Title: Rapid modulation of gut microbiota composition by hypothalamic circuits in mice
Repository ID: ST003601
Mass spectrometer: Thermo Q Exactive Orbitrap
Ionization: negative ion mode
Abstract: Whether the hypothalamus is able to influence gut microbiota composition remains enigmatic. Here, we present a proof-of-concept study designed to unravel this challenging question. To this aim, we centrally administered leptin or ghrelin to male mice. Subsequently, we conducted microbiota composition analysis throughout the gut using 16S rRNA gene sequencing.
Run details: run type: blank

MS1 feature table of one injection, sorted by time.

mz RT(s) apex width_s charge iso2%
91.028 1726 2.4e5 35 - -
61.988 1729 1.2e7 110 - -
86.000 1729 9.7e5 13 - -
140.987 1729 2.9e5 39 - -
182.998 1729 2.9e5 52 - -
116.930 1733 1.2e6 110 - -
89.025 1733 6.9e5 23 - -
90.981 1733 2.3e5 35 - -
160.843 1736 1.8e6 103 - -
140.987 1749 2.8e5 19 - -
125.930 1749 2.4e5 26 - -
121.945 1752 6.1e5 97 - -
132.869 1755 8.3e5 45 - -
160.843 1758 2.1e6 23 - -
315.833 1758 3.7e5 100 1 69
68.996 1765 1.2e6 42 - -
91.007 1768 1.8e6 97 - -
132.993 1768 7.4e5 171 - -
91.002 1775 7.1e5 55 - -
182.983 1781 4.3e5 84 - -
125.930 1784 3.2e5 39 - -
119.948 1791 1.8e6 23 - -
80.975 1794 5.3e5 78 - -
100.935 1797 5.9e5 58 - -
116.930 1813 1.9e6 136 - -
86.000 1813 1.3e6 39 - -
83.026 1813 5.0e5 641 - -
66.010 1813 3.8e5 149 - -
68.996 1817 1.4e6 19 - -
100.935 1820 7.2e5 23 - -
149.996 1826 5.3e6 174 - -
132.993 1826 7.9e5 71 - -
91.002 1836 5.8e5 65 - -
68.996 1843 1.4e6 23 - -
80.975 1843 5.5e5 84 - -
91.004 1855 7.7e7 13 - -
149.996 1855 5.4e6 26 - -
83.026 1859 5.4e5 29 - -
91.004 1862 7.9e7 13 - -
61.988 1862 9.2e6 26 - -
86.000 1862 1.4e6 19 - -
132.869 1862 8.5e5 97 - -
125.930 1865 4.7e5 87 - -
82.972 1868 2.2e5 133 - -
92.008 1875 1.7e6 16 - -
86.000 1881 1.4e6 52 - -
91.004 1885 7.6e7 32 - -
116.930 1885 1.7e6 29 - -
132.993 1885 7.3e5 29 - -
125.930 1885 4.5e5 19 - -
126.937 1888 1.0e6 19 - -
83.026 1888 4.9e5 55 - -
132.869 1894 1.0e6 42 - -
144.993 1901 7.3e5 49 - -
91.001 1907 5.2e5 26 - -
91.004 1914 7.6e7 19 - -
125.930 1917 4.6e5 26 - -
132.993 1920 6.8e5 23 - -
116.930 1923 1.6e6 32 - -
61.988 1927 1.0e7 62 - -
132.869 1930 1.2e6 45 - -
91.004 1933 7.3e7 23 - -
125.930 1936 4.2e5 16 - -
116.930 1943 1.6e6 23 - -
86.000 1943 1.4e6 39 - -
132.993 1943 6.8e5 23 - -
132.869 1946 1.4e6 20 - -
125.930 1950 4.4e5 13 - -
61.988 1953 1.0e7 16 - -
132.869 1966 1.5e6 16 - -
125.930 1972 4.9e5 23 - -
